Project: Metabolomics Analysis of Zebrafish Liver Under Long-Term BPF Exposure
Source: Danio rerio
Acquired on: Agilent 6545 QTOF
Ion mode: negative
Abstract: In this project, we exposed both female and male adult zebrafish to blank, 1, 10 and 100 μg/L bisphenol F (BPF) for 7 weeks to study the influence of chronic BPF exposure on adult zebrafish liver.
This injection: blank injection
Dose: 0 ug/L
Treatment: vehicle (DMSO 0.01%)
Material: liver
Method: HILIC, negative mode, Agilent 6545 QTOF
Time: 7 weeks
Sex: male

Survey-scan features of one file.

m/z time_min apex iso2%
783.2 1.40 2.9e2 -
107.9 1.44 3.4e2 -
210.9 1.44 3.3e2 -
212.8 1.44 3.0e2 -
326.2 1.44 2.8e2 -
534.3 1.45 3.0e2 -
196.9 1.47 3.1e2 -
194.9 1.50 2.8e2 -
284.3 1.55 4.0e2 -
171.0 1.57 3.0e2 -
256.2 1.65 3.4e2 -
840.5 1.70 3.7e2 -
265.1 1.72 3.8e2 -
276.9 1.72 3.5e2 -
966.0 1.72 3.1e2 -
150.0 1.74 4.0e2 -
892.6 1.74 4.0e2 -
252.1 1.79 2.8e2 -
381.2 1.82 3.7e2 -
85.0 1.85 4.2e2 -
81.0 1.93 3.2e2 -
174.0 2.00 3.1e2 -
93.0 2.02 3.2e2 -
177.0 2.08 4.1e2 -
256.2 2.08 3.5e2 -
180.0 2.08 2.9e2 -
469.2 2.10 3.8e2 -
486.0 2.12 3.3e2 -
229.0 2.15 4.1e2 -
101.1 2.15 2.9e2 -
231.5 2.20 3.3e2 -
335.9 2.23 3.2e2 -
966.0 2.25 2.6e2 -
123.9 2.27 4.2e2 -
238.1 2.27 3.1e2 -
175.0 2.30 3.0e2 -
105.9 2.32 3.9e2 -
101.0 2.37 3.9e2 -
343.1 2.40 2.8e2 -
221.1 2.42 3.8e2 -
